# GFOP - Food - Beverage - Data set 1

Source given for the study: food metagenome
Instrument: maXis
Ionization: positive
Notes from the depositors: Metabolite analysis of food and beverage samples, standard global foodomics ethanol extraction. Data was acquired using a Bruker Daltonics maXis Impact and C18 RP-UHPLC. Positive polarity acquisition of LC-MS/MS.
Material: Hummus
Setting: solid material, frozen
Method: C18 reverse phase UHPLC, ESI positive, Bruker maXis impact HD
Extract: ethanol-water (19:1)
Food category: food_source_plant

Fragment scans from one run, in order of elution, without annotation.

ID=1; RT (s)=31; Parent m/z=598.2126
# m/z | Abund
120.081 | 6289
121.085 | 619
131.048 | 251
149.060 | 596
166.087 | 10000
167.089 | 1100

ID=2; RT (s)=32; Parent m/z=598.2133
# m/z | Abund
120.081 | 6401
121.084 | 545
131.049 | 341
149.060 | 676
166.087 | 10000
167.090 | 1085
311.124 | 231

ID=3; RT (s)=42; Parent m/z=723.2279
# m/z | Abund
130.051 | 456
145.032 | 5264
146.035 | 378
162.059 | 3242
163.061 | 252
228.069 | 510
274.075 | 556
291.101 | 10000
292.104 | 1282
293.101 | 474

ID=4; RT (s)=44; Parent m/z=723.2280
# m/z | Abund
130.050 | 471
145.032 | 5547
146.035 | 377
162.059 | 3223
163.061 | 210
228.068 | 602
274.075 | 677
291.101 | 10000
292.104 | 1351
293.099 | 483

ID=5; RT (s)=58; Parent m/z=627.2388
# m/z | Abund
144.081 | 238
145.033 | 213
146.060 | 701
159.089 | 332
188.071 | 10000
189.074 | 1196
205.097 | 2473
206.101 | 406
261.142 | 201
291.100 | 270
624.033 | 591

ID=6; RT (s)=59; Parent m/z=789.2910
# m/z | Abund
139.040 | 420
145.030 | 212
146.060 | 659
159.092 | 356
163.037 | 225
181.053 | 261
188.071 | 10000
189.074 | 1270
205.098 | 5815
206.101 | 585
209.044 | 461
211.060 | 218
223.061 | 259
241.069 | 347
243.088 | 221
291.103 | 483

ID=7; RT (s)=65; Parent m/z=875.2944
# m/z | Abund
130.051 | 295
145.032 | 2328
162.059 | 3735
163.063 | 422
228.070 | 327
274.075 | 389
291.101 | 10000
292.105 | 1469
293.099 | 673

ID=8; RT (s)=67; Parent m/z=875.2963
# m/z | Abund
130.050 | 341
145.032 | 2362
162.059 | 3491
163.060 | 287
228.069 | 326
274.075 | 484
291.101 | 10000
292.105 | 1786
293.101 | 612

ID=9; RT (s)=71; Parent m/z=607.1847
# m/z | Abund
130.053 | 156
145.032 | 964
162.057 | 837
188.071 | 304
243.083 | 183
283.074 | 195
291.102 | 794
292.098 | 185
313.082 | 511
314.084 | 550
315.098 | 230
347.097 | 1034
365.107 | 675
369.045 | 183
433.134 | 435
605.168 | 2272
607.184 | 10000

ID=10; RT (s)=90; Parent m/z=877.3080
# m/z | Abund
120.081 | 739
166.087 | 4431
167.090 | 488
232.098 | 283
278.103 | 715
295.129 | 10000
296.132 | 1635

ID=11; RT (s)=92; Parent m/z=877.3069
# m/z | Abund
120.081 | 739
166.087 | 4236
167.090 | 473
232.096 | 350
278.102 | 639
295.129 | 10000
296.133 | 1439

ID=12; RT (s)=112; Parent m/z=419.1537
# m/z | Abund
86.096 | 688
127.086 | 305
136.077 | 408
142.089 | 566
143.089 | 301
145.031 | 1302
162.061 | 518
187.109 | 3123
188.110 | 495
215.102 | 408
275.111 | 1302
317.122 | 388
329.083 | 483
357.156 | 2410
358.164 | 423
359.129 | 894
360.133 | 344
401.158 | 471
419.153 | 10000

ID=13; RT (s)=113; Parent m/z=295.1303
# m/z | Abund
84.045 | 489
85.031 | 569
110.975 | 478
120.081 | 3569
129.068 | 1052
156.082 | 10000
157.087 | 832
186.091 | 634
232.093 | 429

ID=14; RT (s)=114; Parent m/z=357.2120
# m/z | Abund
86.100 | 689
117.034 | 695
131.051 | 757
132.100 | 540
145.029 | 2480
146.033 | 471
149.062 | 632
158.097 | 591
163.040 | 1074
177.055 | 10000
178.058 | 718
195.065 | 1688
197.132 | 735
242.150 | 1423

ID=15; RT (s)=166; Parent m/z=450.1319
# m/z | Abund
84.044 | 752
99.025 | 3447
116.052 | 10000
117.054 | 746
127.020 | 5176
129.065 | 1097
130.048 | 1713
136.076 | 741
140.034 | 734
170.078 | 750
173.091 | 948
182.065 | 1256
190.014 | 637
214.051 | 2074
231.078 | 2761
263.025 | 1262
268.091 | 648
273.089 | 2423
280.053 | 2676
338.180 | 865
360.118 | 900
409.094 | 1732

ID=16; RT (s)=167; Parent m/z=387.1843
# m/z | Abund
103.054 | 849
104.058 | 430
110.072 | 762
112.085 | 1053
117.065 | 414
120.080 | 10000
121.079 | 1233
130.047 | 430
132.103 | 389
157.094 | 440
162.090 | 481
171.145 | 481
175.113 | 604
185.161 | 829
207.062 | 685
207.113 | 1192
287.132 | 731
288.138 | 593
332.161 | 486
374.169 | 609

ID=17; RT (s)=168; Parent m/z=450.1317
# m/z | Abund
84.044 | 736
99.026 | 3950
116.052 | 10000
117.056 | 684
127.021 | 5103
129.065 | 749
130.049 | 1277
136.074 | 1567
144.047 | 867
171.075 | 691
173.091 | 1035
182.063 | 1073
214.051 | 2365
231.077 | 3115
255.078 | 684
263.025 | 1332
273.087 | 2115
280.051 | 2947
338.177 | 1781
347.112 | 784
360.117 | 897
409.092 | 1809

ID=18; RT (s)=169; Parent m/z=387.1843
# m/z | Abund
72.084 | 615
86.096 | 1407
103.053 | 700
112.086 | 580
115.083 | 559
117.067 | 764
120.080 | 10000
121.083 | 757
129.101 | 559
136.073 | 559
145.061 | 1281
147.079 | 792
149.093 | 735
175.120 | 771
185.164 | 1456
199.120 | 537
207.110 | 1456
279.020 | 552
287.146 | 848
290.166 | 573
331.166 | 594

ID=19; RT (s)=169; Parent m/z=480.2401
# m/z | Abund
74.059 | 834
120.079 | 10000
152.068 | 795
173.091 | 1476
176.106 | 2415
186.122 | 1519
198.076 | 2893
215.100 | 2617
216.097 | 1772
217.081 | 810
221.127 | 2534
222.129 | 829
231.110 | 1892
232.125 | 2089
245.039 | 1379
249.122 | 968
261.003 | 2108
270.144 | 1136
279.014 | 4355
297.024 | 1553
346.136 | 1078
364.145 | 1366

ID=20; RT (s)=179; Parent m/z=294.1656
# m/z | Abund
84.081 | 807
86.095 | 801
91.053 | 583
99.090 | 534
112.085 | 1299
113.095 | 548
116.069 | 3013
120.080 | 787
138.063 | 906
141.100 | 597
143.082 | 674
157.105 | 1158
183.120 | 871
185.101 | 3574
194.117 | 653
211.109 | 765
228.145 | 871
253.163 | 10000
254.164 | 1531
256.137 | 1018
270.190 | 3582

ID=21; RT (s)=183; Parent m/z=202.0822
# m/z | Abund
115.051 | 710
116.048 | 578
117.053 | 594
128.059 | 4531
129.067 | 8101
130.045 | 320
130.065 | 1317
141.056 | 382
154.062 | 1637
155.066 | 2954
156.079 | 10000
157.081 | 1317
181.073 | 486
182.076 | 1742
184.073 | 5366
185.074 | 536
202.082 | 694

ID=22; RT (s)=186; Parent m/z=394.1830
# m/z | Abund
84.078 | 250
86.094 | 1769
110.066 | 378
120.077 | 10000
121.080 | 933
129.098 | 281
136.071 | 645
233.156 | 1664
234.160 | 294
247.119 | 534

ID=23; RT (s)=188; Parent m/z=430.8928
# m/z | Abund
70.063 | 1081
84.078 | 339
86.093 | 1826
105.062 | 621
112.082 | 521
115.082 | 355
120.075 | 2578
129.097 | 1196
143.109 | 294
183.141 | 10000
184.144 | 1019
185.158 | 631
199.171 | 855
211.134 | 3079
212.138 | 529
216.087 | 703
219.123 | 1019
227.163 | 331
268.130 | 503
276.143 | 333
324.213 | 516
429.249 | 437

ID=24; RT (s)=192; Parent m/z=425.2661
# m/z | Abund
70.065 | 714
86.094 | 498
116.068 | 1639
136.073 | 798
185.161 | 818
213.119 | 10000
214.122 | 1164
265.111 | 245

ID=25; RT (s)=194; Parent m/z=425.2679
# m/z | Abund
70.065 | 786
86.095 | 480
116.069 | 1530
120.078 | 328
185.162 | 1088
213.120 | 10000
214.122 | 1353

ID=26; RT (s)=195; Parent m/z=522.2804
# m/z | Abund
86.095 | 921
120.079 | 1791
129.101 | 978
136.073 | 1172
233.161 | 495
247.122 | 439
248.130 | 540
249.120 | 552
277.114 | 673
294.136 | 2133
361.217 | 1965
362.213 | 594
389.208 | 552
405.242 | 699
407.221 | 4395
408.222 | 1017
421.236 | 473
451.243 | 1207
478.255 | 10000
479.258 | 2130
480.261 | 581
522.279 | 9062

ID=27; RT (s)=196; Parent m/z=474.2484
# m/z | Abund
84.043 | 1053
86.096 | 482
101.070 | 1394
120.080 | 682
127.085 | 733
129.063 | 342
129.100 | 341
132.100 | 952
142.084 | 1572
166.085 | 297
169.095 | 457
187.105 | 10000
188.108 | 1056
196.142 | 518
197.125 | 3113
198.127 | 406
215.099 | 1186
232.125 | 447
242.146 | 4993
243.131 | 2942
260.157 | 911
343.155 | 363

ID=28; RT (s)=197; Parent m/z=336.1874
# m/z | Abund
72.081 | 2440
84.079 | 430
86.097 | 273
110.067 | 233
120.079 | 8164
121.083 | 858
129.101 | 247
131.048 | 464
132.080 | 253
143.116 | 4819
149.058 | 320
159.091 | 1109
166.084 | 10000
167.088 | 956
170.060 | 433
171.110 | 879
191.113 | 437
237.120 | 1826
238.125 | 376

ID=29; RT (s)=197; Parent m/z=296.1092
# m/z | Abund
85.028 | 994
103.053 | 409
120.079 | 10000
121.083 | 1083
129.099 | 238
131.047 | 452
149.056 | 233
166.085 | 1294
186.090 | 324

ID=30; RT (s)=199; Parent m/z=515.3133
# m/z | Abund
84.044 | 1246
86.096 | 3394
101.069 | 5186
110.071 | 2367
120.080 | 2035
129.101 | 1934
132.100 | 2676
136.073 | 1685
155.082 | 3096
157.132 | 6128
172.108 | 2361
182.091 | 1660
183.075 | 2544
185.126 | 3054
200.101 | 6084
203.138 | 1726
271.135 | 1602
285.187 | 1334
313.186 | 10000
314.174 | 1577
384.221 | 2253
513.754 | 1276

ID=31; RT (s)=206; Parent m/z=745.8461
# m/z | Abund
200.104 | 302
242.153 | 522
243.136 | 517
415.198 | 281
459.214 | 453
478.747 | 366
557.305 | 472
585.301 | 942
586.308 | 351
602.269 | 385
616.268 | 435
616.770 | 294
624.780 | 446
625.278 | 397
666.301 | 281
680.297 | 796
680.796 | 634
681.292 | 499
713.397 | 574
737.337 | 645
737.832 | 560
745.842 | 10000

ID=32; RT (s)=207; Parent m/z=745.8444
# m/z | Abund
200.105 | 327
242.152 | 441
243.136 | 534
260.163 | 290
412.719 | 305
415.197 | 306
557.307 | 463
585.304 | 1110
586.307 | 306
602.273 | 345
602.330 | 524
616.270 | 399
624.779 | 637
625.280 | 485
680.297 | 780
680.796 | 786
681.296 | 420
713.399 | 620
737.332 | 841
737.833 | 692
738.334 | 313
745.844 | 10000

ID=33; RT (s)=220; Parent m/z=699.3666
# m/z | Abund
101.071 | 548
115.087 | 432
185.092 | 466
198.123 | 889
200.140 | 2671
213.087 | 740
226.119 | 4148
227.121 | 473
228.135 | 1442
242.150 | 1006
243.134 | 1274
260.160 | 1422
284.124 | 433
326.135 | 451
340.188 | 1520
341.146 | 1038
343.161 | 1218
357.214 | 10000
358.216 | 1781
472.240 | 2063
473.242 | 512
699.369 | 886

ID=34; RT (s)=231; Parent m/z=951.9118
# m/z | Abund
86.095 | 324
129.100 | 1172
177.053 | 337
245.115 | 324
287.052 | 366
312.118 | 358
404.105 | 341
628.346 | 486
704.348 | 603
938.909 | 378
942.908 | 503
943.400 | 1135
943.907 | 491
944.380 | 324
948.441 | 470
949.453 | 507
951.910 | 10000

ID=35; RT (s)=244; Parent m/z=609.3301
# m/z | Abund
86.098 | 2253
120.083 | 1493
129.105 | 654
145.063 | 992
159.115 | 8916
160.118 | 754
166.089 | 4539
173.130 | 1208
187.110 | 10000
188.113 | 1027
201.127 | 3000
223.110 | 3943
240.136 | 1161
300.194 | 3330
310.144 | 3181
311.147 | 694
313.155 | 621
387.228 | 1328
405.216 | 733
423.230 | 1696
424.233 | 612
609.329 | 612

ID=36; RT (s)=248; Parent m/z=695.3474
# m/z | Abund
120.082 | 1143
135.046 | 7930
145.052 | 2386
149.025 | 2141
151.040 | 3376
173.062 | 3799
185.062 | 5015
186.067 | 1013
187.078 | 1899
203.073 | 10000
204.076 | 1663
215.072 | 1836
233.083 | 6157
234.087 | 958
249.079 | 1230
293.085 | 1132
305.086 | 1670
323.095 | 4109
335.095 | 4744
336.099 | 1257
353.106 | 7295
354.108 | 1719

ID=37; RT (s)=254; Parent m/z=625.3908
# m/z | Abund
120.083 | 213
326.208 | 223
393.981 | 230
415.975 | 221
455.991 | 211
475.999 | 243
477.992 | 405
540.012 | 1265
558.021 | 380
622.035 | 10000
623.038 | 2676

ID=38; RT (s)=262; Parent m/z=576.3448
# m/z | Abund
70.067 | 511
86.098 | 485
166.088 | 864
173.130 | 524
183.152 | 10000
184.155 | 1287
199.183 | 541
201.127 | 1176
211.147 | 6992
212.150 | 858
227.178 | 409
253.121 | 2145
254.125 | 278
314.210 | 258
324.231 | 1910
325.234 | 398
348.197 | 258
366.206 | 855
393.256 | 320
411.266 | 786
576.346 | 2047

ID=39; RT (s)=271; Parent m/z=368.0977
# m/z | Abund
98.977 | 903
124.993 | 282
135.045 | 10000
136.049 | 677
143.002 | 692
151.041 | 336
158.998 | 1038
159.093 | 239
161.014 | 589
177.009 | 872
185.015 | 659
185.060 | 269
189.010 | 286
191.040 | 295
195.018 | 421
201.009 | 600
203.025 | 734
203.072 | 378
219.020 | 1183
237.031 | 1249
252.062 | 243
363.065 | 404

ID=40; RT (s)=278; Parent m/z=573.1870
# m/z | Abund
86.099 | 938
120.083 | 564
135.046 | 1035
145.065 | 591
149.021 | 575
151.040 | 4709
152.044 | 927
173.063 | 2290
177.057 | 818
189.057 | 1548
201.057 | 1699
202.060 | 876
203.074 | 2969
204.075 | 811
219.068 | 3718
231.068 | 5498
232.070 | 1011
249.080 | 10000
250.081 | 1367
285.079 | 896
291.090 | 598
571.185 | 1757

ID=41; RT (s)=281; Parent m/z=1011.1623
# m/z | Abund
86.098 | 851
120.084 | 1432
166.087 | 2319
201.128 | 2522
227.106 | 5029
229.120 | 3728
231.112 | 845
277.121 | 10000
278.123 | 1298
295.132 | 4529
298.180 | 1010
326.171 | 2380
394.202 | 1077
455.214 | 2007
619.352 | 906
620.298 | 2749
621.299 | 1714
636.272 | 918
678.321 | 863
880.438 | 1205
991.471 | 839
1009.541 | 1010

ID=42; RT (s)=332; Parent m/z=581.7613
# m/z | Abund
109.103 | 254
120.080 | 246
127.040 | 372
135.116 | 380
145.052 | 320
147.116 | 372
161.133 | 1724
162.138 | 263
167.110 | 277
255.213 | 1790
256.218 | 566
273.223 | 10000
274.225 | 1755
275.228 | 366
279.038 | 555
399.328 | 283
417.341 | 1981
418.339 | 709
419.342 | 286
437.345 | 269
481.090 | 686
579.396 | 666

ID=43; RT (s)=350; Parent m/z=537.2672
# m/z | Abund
86.098 | 244
104.108 | 1912
124.997 | 231
184.075 | 10000
185.077 | 630
193.087 | 1591
279.040 | 234
335.258 | 205
355.157 | 210
481.090 | 544
500.250 | 478
500.319 | 549
518.327 | 3262
519.330 | 851

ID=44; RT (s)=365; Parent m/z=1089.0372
# m/z | Abund
85.030 | 2520
101.025 | 1796
127.039 | 3096
129.055 | 3838
145.051 | 10000
147.066 | 2827
217.196 | 1458
405.350 | 1548
423.365 | 9253
424.368 | 2554
441.374 | 1249
482.238 | 1305
491.242 | 1232
507.134 | 4739
724.310 | 1614
871.464 | 1223
944.507 | 1453
944.988 | 1310
963.471 | 2915
964.465 | 1483
981.476 | 2480
982.479 | 1500

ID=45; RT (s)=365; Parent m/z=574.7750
# m/z | Abund
109.104 | 652
119.087 | 538
127.040 | 1860
145.053 | 536
161.133 | 723
175.151 | 633
189.169 | 625
203.183 | 558
205.199 | 502
261.032 | 834
279.040 | 3286
335.034 | 664
425.102 | 3408
426.103 | 717
481.089 | 10000
482.091 | 1921
483.097 | 695
541.112 | 954
554.254 | 494
563.262 | 3733
563.764 | 2179
564.268 | 1113

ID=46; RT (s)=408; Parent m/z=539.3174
# m/z | Abund
86.097 | 367
104.108 | 3384
146.982 | 1663
184.073 | 396
240.101 | 262
337.207 | 452
337.277 | 1401
338.282 | 240
439.223 | 241
473.202 | 721
483.251 | 10000
484.255 | 1648
502.259 | 290
502.332 | 941
503.336 | 378
509.778 | 334
510.282 | 227
539.316 | 768

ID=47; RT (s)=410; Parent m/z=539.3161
# m/z | Abund
86.097 | 487
104.108 | 3435
146.983 | 2180
164.996 | 225
184.074 | 467
212.051 | 245
240.101 | 253
337.205 | 590
337.275 | 1891
338.278 | 360
439.220 | 305
473.204 | 714
483.250 | 10000
484.256 | 1803
502.332 | 989
503.334 | 248
509.778 | 409
539.321 | 627

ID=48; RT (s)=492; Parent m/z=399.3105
# m/z | Abund
175.017 | 1102
231.078 | 572
319.197 | 269
337.206 | 1455
338.213 | 332
399.309 | 10000

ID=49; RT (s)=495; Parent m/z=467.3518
# m/z | Abund
332.108 | 478
465.331 | 729
467.351 | 10000

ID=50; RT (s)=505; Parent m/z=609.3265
# m/z | Abund
419.198 | 729
507.259 | 1458
508.265 | 500
521.271 | 1144
609.328 | 10000

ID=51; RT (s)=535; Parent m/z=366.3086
# m/z | Abund
86.098 | 665
125.001 | 1896
184.042 | 409
184.074 | 10000
264.270 | 7983
265.274 | 1321
266.276 | 535

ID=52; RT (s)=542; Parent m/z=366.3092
# m/z | Abund
82.067 | 424
86.098 | 921
125.001 | 1670
166.063 | 367
184.074 | 10000
185.077 | 896
264.269 | 6792
265.274 | 1674
284.299 | 450

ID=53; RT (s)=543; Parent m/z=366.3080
# m/z | Abund
86.097 | 411
125.000 | 1134
184.074 | 10000
185.079 | 745
264.271 | 5967
265.272 | 1342
284.292 | 469

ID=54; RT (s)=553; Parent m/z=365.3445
# m/z | Abund
82.067 | 429
86.099 | 554
125.000 | 2281
126.005 | 418
184.074 | 10000
185.078 | 745
264.270 | 8022
265.273 | 2391
284.295 | 512

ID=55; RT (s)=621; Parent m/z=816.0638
# m/z | Abund
93.070 | 352
125.001 | 349
175.134 | 455
184.074 | 10000
185.076 | 1698
186.077 | 558
187.084 | 259
341.307 | 311
342.303 | 240
447.294 | 316
505.332 | 289
526.327 | 256
621.413 | 439
627.536 | 256
629.552 | 3450
630.552 | 1700
679.452 | 278
757.513 | 273
812.609 | 1267
813.618 | 234
814.554 | 1338
816.064 | 7334

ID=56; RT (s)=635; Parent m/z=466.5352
# m/z | Abund
242.284 | 453
466.536 | 10000

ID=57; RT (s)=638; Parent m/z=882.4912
# m/z | Abund
104.109 | 371
246.906 | 232
283.020 | 1821
284.004 | 227
303.988 | 734
305.982 | 10000
306.982 | 1599
307.978 | 410
308.990 | 266
504.340 | 246
577.520 | 512
578.521 | 225
603.537 | 927
604.538 | 250
880.504 | 222
882.490 | 5591

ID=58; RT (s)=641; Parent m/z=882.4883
# m/z | Abund
104.107 | 256
184.076 | 354
283.020 | 1648
283.999 | 338
303.985 | 532
305.982 | 10000
306.981 | 1437
307.987 | 443
577.521 | 403
578.532 | 296
603.260 | 207
603.537 | 436
879.738 | 245
880.496 | 238
882.494 | 4963

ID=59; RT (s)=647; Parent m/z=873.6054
# m/z | Abund
157.105 | 234
175.132 | 314
186.125 | 328
206.141 | 250
233.178 | 223
268.003 | 417
283.999 | 270
447.291 | 273
505.337 | 412
506.340 | 328
563.377 | 526
577.524 | 554
621.418 | 437
679.449 | 217
737.507 | 262
795.539 | 292
873.604 | 10000

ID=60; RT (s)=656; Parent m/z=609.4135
# m/z | Abund
117.092 | 659
282.281 | 699
282.311 | 559
310.311 | 612
505.334 | 533
607.531 | 812
609.412 | 10000

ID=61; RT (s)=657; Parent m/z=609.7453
# m/z | Abund
380.243 | 379
447.296 | 506
496.323 | 341
609.749 | 10000

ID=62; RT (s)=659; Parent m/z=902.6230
# m/z | Abund
117.089 | 245
157.124 | 242
175.131 | 441
184.073 | 438
186.126 | 341
447.295 | 302
505.340 | 426
563.380 | 260
621.440 | 287
679.460 | 305
737.493 | 414
782.567 | 392
795.546 | 417
853.583 | 238
902.626 | 10000

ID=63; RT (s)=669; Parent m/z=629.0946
# m/z | Abund
371.245 | 551
380.244 | 611
467.308 | 451
563.370 | 534
626.391 | 451
629.094 | 10000
